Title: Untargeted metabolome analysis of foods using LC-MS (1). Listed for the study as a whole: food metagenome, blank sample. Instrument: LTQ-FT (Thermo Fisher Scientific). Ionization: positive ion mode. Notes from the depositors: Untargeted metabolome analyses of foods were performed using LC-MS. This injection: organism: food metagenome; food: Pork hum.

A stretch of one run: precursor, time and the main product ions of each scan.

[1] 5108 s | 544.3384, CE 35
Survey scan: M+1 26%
strong (>30%): 527.528 526.418 184.023
medium (5-30%): 185.061

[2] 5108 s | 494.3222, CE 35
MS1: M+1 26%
strong (>30%): 476.437
medium (5-30%): 453.039 440.170 184.029

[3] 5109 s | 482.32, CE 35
strong (>30%): 464.459 184.137
medium (5-30%): 436.779 419.145 369.109

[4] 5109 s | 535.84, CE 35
strong (>30%): 516.990 495.090 478.517 447.201 289.233 184.910
medium (5-30%): 465.294 365.120

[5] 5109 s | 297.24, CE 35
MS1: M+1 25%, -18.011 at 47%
strong (>30%): 279.251
medium (5-30%): 239.197 211.013 197.125
weak (<5%): 243.228

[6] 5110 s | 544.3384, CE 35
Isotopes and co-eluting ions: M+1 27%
strong (>30%): 527.413 526.455 184.021
medium (5-30%): 185.091

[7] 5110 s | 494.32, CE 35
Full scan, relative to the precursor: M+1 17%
strong (>30%): 476.423
medium (5-30%): 183.976

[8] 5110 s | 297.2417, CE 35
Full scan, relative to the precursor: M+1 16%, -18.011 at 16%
strong (>30%): 279.224
medium (5-30%): 261.114 239.152
weak (<5%): 280.042

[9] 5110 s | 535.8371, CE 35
strong (>30%): 518.317 517.591 489.092 483.233 475.566 463.432 376.122 357.426 185.142
medium (5-30%): 473.677

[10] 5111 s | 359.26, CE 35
strong (>30%): 341.274
medium (5-30%): 323.336 315.215 251.210
weak (<5%): 247.281

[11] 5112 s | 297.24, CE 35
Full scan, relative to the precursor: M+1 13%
strong (>30%): 279.273
medium (5-30%): 261.309 239.235 197.063 139.036
weak (<5%): 221.113

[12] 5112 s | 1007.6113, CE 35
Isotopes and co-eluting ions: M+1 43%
strong (>30%): 838.702 824.592 759.238 689.271 504.326 408.275
medium (5-30%): 941.569

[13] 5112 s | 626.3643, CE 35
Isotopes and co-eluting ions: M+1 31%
strong (>30%): 608.143 590.233 542.345
medium (5-30%): 609.424 572.298 211.034

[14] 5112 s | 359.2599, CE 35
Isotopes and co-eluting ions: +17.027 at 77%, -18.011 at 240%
strong (>30%): 341.211
medium (5-30%): 251.262
weak (<5%): 323.197 247.192

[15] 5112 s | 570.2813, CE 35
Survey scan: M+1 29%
strong (>30%): 553.141 552.210
medium (5-30%): 554.131 539.463 465.538 386.445 385.350 293.341 268.972 212.867

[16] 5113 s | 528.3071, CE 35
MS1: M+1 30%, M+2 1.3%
strong (>30%): 510.299 387.378

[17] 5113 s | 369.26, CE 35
strong (>30%): 351.340
medium (5-30%): 327.064
weak (<5%): 267.201

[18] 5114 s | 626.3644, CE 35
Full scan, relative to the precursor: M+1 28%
strong (>30%): 608.274 590.385 542.322
medium (5-30%): 592.398 572.620 464.310
weak (<5%): 580.018 554.547 481.448

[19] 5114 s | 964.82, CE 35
strong (>30%): 928.701 618.387 524.107 443.307 437.674
medium (5-30%): 507.027

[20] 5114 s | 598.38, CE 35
strong (>30%): 580.360 562.092 401.176
medium (5-30%): 586.415 577.790 562.940 505.421 427.657 383.377 345.067

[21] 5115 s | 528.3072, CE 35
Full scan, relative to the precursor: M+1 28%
strong (>30%): 510.241 387.297
medium (5-30%): 467.328 295.229

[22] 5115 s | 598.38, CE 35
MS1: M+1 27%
strong (>30%): 580.578 579.469 401.240
medium (5-30%): 589.862 568.809 544.641 499.020 418.236 382.445 307.090

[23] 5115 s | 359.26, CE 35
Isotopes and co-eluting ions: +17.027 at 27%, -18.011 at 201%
strong (>30%): 341.356
medium (5-30%): 323.364 265.292 251.164 247.252
weak (<5%): 291.710 210.981

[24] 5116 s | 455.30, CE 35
strong (>30%): 437.166 436.297 314.330
medium (5-30%): 395.408 313.334

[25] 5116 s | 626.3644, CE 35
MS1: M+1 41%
strong (>30%): 608.248 590.184 542.385
medium (5-30%): 617.178 609.386 602.801 572.168 483.315 478.343 464.431

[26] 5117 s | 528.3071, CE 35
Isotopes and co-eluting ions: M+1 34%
strong (>30%): 510.275 387.396
medium (5-30%): 313.332 295.278
weak (<5%): 467.407

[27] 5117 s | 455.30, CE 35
strong (>30%): 437.273 436.220 313.358
weak (<5%): 393.269 364.888

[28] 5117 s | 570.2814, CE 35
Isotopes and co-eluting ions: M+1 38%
strong (>30%): 553.211 552.200
medium (5-30%): 535.487 525.394 448.090 386.386 385.337 354.275 311.322 294.290

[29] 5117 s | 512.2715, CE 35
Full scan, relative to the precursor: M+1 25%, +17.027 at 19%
strong (>30%): 494.395 441.358 434.421 193.202
medium (5-30%): 495.388 477.395 476.145 331.042 235.128

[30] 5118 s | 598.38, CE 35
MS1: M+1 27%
strong (>30%): 580.401 401.342
medium (5-30%): 545.717 544.881 538.220 507.032 497.789 474.206 418.387 223.997

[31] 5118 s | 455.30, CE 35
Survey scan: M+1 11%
strong (>30%): 437.318 436.217 313.293
medium (5-30%): 325.274 293.350
weak (<5%): 394.200 269.111

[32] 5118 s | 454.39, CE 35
strong (>30%): 436.190 313.338
medium (5-30%): 393.276

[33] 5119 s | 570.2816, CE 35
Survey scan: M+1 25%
strong (>30%): 553.320 552.224
medium (5-30%): 539.647 466.119 401.443 386.346 385.336 311.387 294.326
weak (<5%): 178.112

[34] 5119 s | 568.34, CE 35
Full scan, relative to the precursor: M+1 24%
strong (>30%): 550.605
medium (5-30%): 549.872 526.623 184.007
weak (<5%): 507.043

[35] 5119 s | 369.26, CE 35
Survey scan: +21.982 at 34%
strong (>30%): 351.302
medium (5-30%): 333.307 329.161 328.084
weak (<5%): 327.217 323.059 277.224 225.175

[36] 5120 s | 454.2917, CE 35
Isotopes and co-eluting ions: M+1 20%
strong (>30%): 436.300 313.356
medium (5-30%): 393.083

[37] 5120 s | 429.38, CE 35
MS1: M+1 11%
strong (>30%): 370.388 369.287
medium (5-30%): 268.224 267.107

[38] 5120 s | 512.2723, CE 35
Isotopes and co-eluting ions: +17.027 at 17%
strong (>30%): 494.467 493.529 466.652 465.873 462.509 435.446
medium (5-30%): 488.960 437.980 311.052 285.034

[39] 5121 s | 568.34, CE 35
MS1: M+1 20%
strong (>30%): 550.423
medium (5-30%): 531.663 184.167

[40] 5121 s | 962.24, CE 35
strong (>30%): 901.583 882.382 839.486 826.275 820.554 771.114 758.438 633.158 543.366 468.966

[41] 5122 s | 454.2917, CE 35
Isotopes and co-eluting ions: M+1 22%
strong (>30%): 436.212 313.381
weak (<5%): 393.245

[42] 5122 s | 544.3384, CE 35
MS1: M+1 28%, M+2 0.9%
strong (>30%): 526.515 184.004

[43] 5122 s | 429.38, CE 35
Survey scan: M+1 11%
strong (>30%): 370.374 369.259
medium (5-30%): 268.188 267.094 249.243

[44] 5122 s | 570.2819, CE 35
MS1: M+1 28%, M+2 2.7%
strong (>30%): 552.383 551.671
medium (5-30%): 385.268 311.333
weak (<5%): 465.358

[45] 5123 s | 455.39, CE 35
strong (>30%): 437.212
medium (5-30%): 436.375 395.407 394.744 325.202 313.368 311.131 297.170 293.305 283.175

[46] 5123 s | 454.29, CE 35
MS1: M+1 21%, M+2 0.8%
strong (>30%): 436.209 313.328
weak (<5%): 395.333 393.169

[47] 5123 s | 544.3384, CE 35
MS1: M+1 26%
strong (>30%): 526.461 184.014

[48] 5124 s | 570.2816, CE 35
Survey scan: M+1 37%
strong (>30%): 552.219
medium (5-30%): 551.465 385.305 311.308

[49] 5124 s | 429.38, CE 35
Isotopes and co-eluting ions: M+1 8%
strong (>30%): 369.287
medium (5-30%): 370.296 268.215 267.087

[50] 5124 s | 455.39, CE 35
strong (>30%): 437.292
medium (5-30%): 395.395 325.205 311.258 283.109 269.114
weak (<5%): 326.171 313.254 297.155 241.136

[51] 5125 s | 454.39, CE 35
strong (>30%): 436.168 313.301
weak (<5%): 393.223 293.283

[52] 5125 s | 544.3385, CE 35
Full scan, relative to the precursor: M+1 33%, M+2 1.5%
strong (>30%): 526.469 183.926
weak (<5%): 525.841

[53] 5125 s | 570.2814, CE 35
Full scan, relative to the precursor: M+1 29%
strong (>30%): 552.034
medium (5-30%): 385.388 311.366

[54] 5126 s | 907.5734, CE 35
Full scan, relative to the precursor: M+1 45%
strong (>30%): 454.138
medium (5-30%): 488.336 435.855
weak (<5%): 889.106 592.273

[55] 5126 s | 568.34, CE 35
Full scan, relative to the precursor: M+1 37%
strong (>30%): 550.531
medium (5-30%): 184.235

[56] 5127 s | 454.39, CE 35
strong (>30%): 436.169 313.286
medium (5-30%): 395.226 393.175

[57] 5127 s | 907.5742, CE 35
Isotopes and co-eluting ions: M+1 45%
strong (>30%): 454.262
medium (5-30%): 436.136

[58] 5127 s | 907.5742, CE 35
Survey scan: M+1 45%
strong (>30%): 455.295 454.113 436.375
medium (5-30%): 889.377 775.238 704.624 625.751 569.779 543.469 314.340

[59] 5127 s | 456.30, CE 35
strong (>30%): 438.257 437.197 314.312
medium (5-30%): 396.326 340.252 326.146 325.297 315.329 284.178 276.311

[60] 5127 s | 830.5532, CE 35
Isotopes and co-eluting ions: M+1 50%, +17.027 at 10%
strong (>30%): 812.520
medium (5-30%): 813.807 794.940 712.778 712.086 672.621 436.219 361.092

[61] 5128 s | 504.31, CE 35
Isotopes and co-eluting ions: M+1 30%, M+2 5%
strong (>30%): 486.300 363.356
medium (5-30%): 271.224

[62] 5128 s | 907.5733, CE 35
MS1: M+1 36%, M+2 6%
strong (>30%): 454.301
medium (5-30%): 582.172 528.086 436.005 421.692 420.307

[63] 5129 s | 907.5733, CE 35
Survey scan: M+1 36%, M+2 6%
strong (>30%): 810.605 776.878 773.147 436.489 314.271 313.224
medium (5-30%): 745.539 709.381 455.130 454.092

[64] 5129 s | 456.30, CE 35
strong (>30%): 438.317 437.162 314.388
medium (5-30%): 396.362 394.035 325.868 315.287 297.982 294.233 284.220

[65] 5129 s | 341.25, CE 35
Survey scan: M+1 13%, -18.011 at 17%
strong (>30%): 323.311

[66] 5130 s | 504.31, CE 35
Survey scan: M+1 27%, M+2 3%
strong (>30%): 486.233 363.279

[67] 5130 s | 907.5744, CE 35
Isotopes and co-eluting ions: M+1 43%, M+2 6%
strong (>30%): 455.230 454.167
medium (5-30%): 890.039 436.781 313.300

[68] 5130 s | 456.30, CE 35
strong (>30%): 438.186 437.147 396.323 315.292 314.292
medium (5-30%): 313.271 297.238 294.212 284.204 275.318

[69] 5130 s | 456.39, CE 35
strong (>30%): 438.193
medium (5-30%): 396.296 340.202 315.345 312.202 294.270 284.149 283.236 276.329 255.196

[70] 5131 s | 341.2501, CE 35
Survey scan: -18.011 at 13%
strong (>30%): 323.379
medium (5-30%): 305.100

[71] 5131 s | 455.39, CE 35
strong (>30%): 437.273
medium (5-30%): 395.284 325.108 314.369 311.278 297.156 293.319 283.228 275.268 269.243

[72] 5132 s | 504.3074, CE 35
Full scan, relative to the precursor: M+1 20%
strong (>30%): 486.238 363.351

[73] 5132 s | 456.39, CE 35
strong (>30%): 438.117 396.211
medium (5-30%): 326.209 315.243 313.320 298.224 293.349 284.323 270.102 256.075

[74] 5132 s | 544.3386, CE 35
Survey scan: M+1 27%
strong (>30%): 527.578 526.427 184.061
medium (5-30%): 185.108

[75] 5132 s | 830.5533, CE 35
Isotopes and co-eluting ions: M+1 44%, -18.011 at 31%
strong (>30%): 812.615
medium (5-30%): 784.221 544.979 533.813

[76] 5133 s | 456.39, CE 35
strong (>30%): 438.138 396.296
medium (5-30%): 397.370 315.294 312.315 311.321 294.312 284.275 283.276 276.278

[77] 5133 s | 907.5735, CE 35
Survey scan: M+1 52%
strong (>30%): 455.319 454.310
medium (5-30%): 888.206 881.656 875.826 548.195 456.393 437.365 436.203 314.333

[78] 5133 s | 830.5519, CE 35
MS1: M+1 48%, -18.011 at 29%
strong (>30%): 812.921 812.221 534.366
medium (5-30%): 672.599

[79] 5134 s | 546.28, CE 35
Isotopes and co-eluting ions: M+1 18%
strong (>30%): 528.225 527.372
medium (5-30%): 441.189 361.442 269.306 184.094
weak (<5%): 508.210

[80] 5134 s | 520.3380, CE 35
strong (>30%): 502.467 183.985

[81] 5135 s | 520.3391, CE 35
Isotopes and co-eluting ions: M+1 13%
strong (>30%): 502.396 184.055

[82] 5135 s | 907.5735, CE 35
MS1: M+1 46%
strong (>30%): 873.519 847.464 638.233 456.233 455.214 454.243 315.311
medium (5-30%): 851.251 629.615 539.559

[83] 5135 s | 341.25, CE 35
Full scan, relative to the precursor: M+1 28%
strong (>30%): 323.393
medium (5-30%): 247.302

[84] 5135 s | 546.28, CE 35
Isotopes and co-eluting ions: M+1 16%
strong (>30%): 528.318 527.498
medium (5-30%): 441.304 361.379 287.278 185.118 184.143

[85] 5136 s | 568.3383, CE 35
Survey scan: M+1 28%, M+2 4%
strong (>30%): 551.466 550.457
medium (5-30%): 184.089

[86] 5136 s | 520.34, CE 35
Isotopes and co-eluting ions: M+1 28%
strong (>30%): 502.434 184.036

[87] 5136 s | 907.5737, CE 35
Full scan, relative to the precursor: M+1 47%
strong (>30%): 847.550 456.298 455.310 454.138
medium (5-30%): 757.747 723.463 516.657 491.358 437.400 313.300

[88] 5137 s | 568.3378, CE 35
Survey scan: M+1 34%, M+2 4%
strong (>30%): 551.483 550.451
medium (5-30%): 183.972

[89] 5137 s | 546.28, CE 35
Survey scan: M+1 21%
strong (>30%): 528.263 527.645
medium (5-30%): 441.419 269.275 183.954
weak (<5%): 459.334 203.225

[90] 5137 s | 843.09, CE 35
strong (>30%): 824.565 551.574
medium (5-30%): 811.652 673.183 601.173 506.300

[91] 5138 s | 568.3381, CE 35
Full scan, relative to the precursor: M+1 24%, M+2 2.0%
strong (>30%): 551.538 550.463
medium (5-30%): 183.966

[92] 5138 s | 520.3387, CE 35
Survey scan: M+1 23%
strong (>30%): 503.429 184.150
medium (5-30%): 497.654 471.976 415.386

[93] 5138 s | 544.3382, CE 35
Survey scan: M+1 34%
strong (>30%): 527.439 526.424 184.026
medium (5-30%): 509.151 185.029

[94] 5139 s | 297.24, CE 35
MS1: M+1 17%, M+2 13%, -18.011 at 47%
strong (>30%): 279.170
weak (<5%): 251.182 239.206 183.040

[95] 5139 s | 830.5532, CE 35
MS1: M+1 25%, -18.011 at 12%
strong (>30%): 813.280 764.957 708.476 689.487 673.946
medium (5-30%): 814.112 795.525 785.510 687.432 439.664

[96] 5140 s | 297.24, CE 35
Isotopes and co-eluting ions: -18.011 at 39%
strong (>30%): 279.245
medium (5-30%): 261.203 239.116 237.224 221.188
weak (<5%): 197.122

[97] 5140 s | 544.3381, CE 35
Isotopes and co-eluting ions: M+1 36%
strong (>30%): 527.513 526.427 184.001
medium (5-30%): 499.433 185.171
weak (<5%): 535.503 523.964 372.159

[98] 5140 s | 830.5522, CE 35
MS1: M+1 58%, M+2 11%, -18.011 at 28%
strong (>30%): 814.963 813.496 796.914 794.340 713.412 673.378 641.214
medium (5-30%): 720.370 703.043 496.257

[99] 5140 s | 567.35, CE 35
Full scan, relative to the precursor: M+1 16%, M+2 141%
strong (>30%): 454.210
medium (5-30%): 549.445 548.339 539.738
weak (<5%): 481.135 462.658

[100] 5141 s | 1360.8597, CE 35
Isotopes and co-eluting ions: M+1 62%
strong (>30%): 678.121 578.853
medium (5-30%): 1069.051

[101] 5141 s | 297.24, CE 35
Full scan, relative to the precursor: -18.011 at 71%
strong (>30%): 279.181
medium (5-30%): 255.076 238.806 170.877 125.005

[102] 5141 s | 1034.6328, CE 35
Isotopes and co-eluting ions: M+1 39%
strong (>30%): 973.495 847.355 512.328

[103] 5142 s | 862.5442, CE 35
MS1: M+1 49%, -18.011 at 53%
strong (>30%): 829.352 787.075 649.272
medium (5-30%): 847.426

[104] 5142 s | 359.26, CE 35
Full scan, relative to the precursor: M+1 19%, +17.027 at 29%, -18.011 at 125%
strong (>30%): 340.816 315.093 265.311 251.213
medium (5-30%): 323.376 317.857 302.983 258.984 176.063 137.075

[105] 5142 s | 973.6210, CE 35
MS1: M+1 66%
strong (>30%): 912.711
medium (5-30%): 893.861 713.304 612.341 600.647 543.335
weak (<5%): 892.809

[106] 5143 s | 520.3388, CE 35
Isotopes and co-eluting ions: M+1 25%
strong (>30%): 503.430 502.461 184.002
medium (5-30%): 185.078

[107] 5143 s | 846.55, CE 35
strong (>30%): 828.543 810.571
medium (5-30%): 792.726 778.885 728.621 706.770 688.477 636.239 612.429 555.450

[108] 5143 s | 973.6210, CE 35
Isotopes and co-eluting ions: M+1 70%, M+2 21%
strong (>30%): 911.252 875.600 563.158 498.545

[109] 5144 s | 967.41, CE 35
strong (>30%): 949.323 948.672 905.306 507.327
medium (5-30%): 906.793 845.306 844.409 514.544 346.940

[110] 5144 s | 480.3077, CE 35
strong (>30%): 339.371
medium (5-30%): 462.288

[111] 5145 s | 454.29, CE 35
strong (>30%): 436.210
medium (5-30%): 395.350 393.273 325.236 311.182 297.277
weak (<5%): 283.262 275.328 269.120

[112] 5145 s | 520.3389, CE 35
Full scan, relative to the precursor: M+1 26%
strong (>30%): 503.437 502.387 184.088
medium (5-30%): 185.038

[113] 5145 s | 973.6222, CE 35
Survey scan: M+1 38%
strong (>30%): 912.312 894.106 851.503 616.314
medium (5-30%): 955.206 816.726 797.876 710.355 532.920 352.779

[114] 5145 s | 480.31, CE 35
strong (>30%): 339.367
medium (5-30%): 462.303

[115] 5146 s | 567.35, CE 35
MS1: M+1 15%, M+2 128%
strong (>30%): 454.299
medium (5-30%): 549.461 508.680 489.679

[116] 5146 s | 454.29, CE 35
strong (>30%): 436.268 313.289
medium (5-30%): 395.319 325.198 311.227 293.364 283.187 275.343
weak (<5%): 297.271 255.068

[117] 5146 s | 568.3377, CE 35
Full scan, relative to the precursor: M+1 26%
strong (>30%): 550.402
medium (5-30%): 454.139 184.053

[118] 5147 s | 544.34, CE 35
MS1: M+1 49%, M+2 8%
strong (>30%): 526.367 184.084
medium (5-30%): 508.278
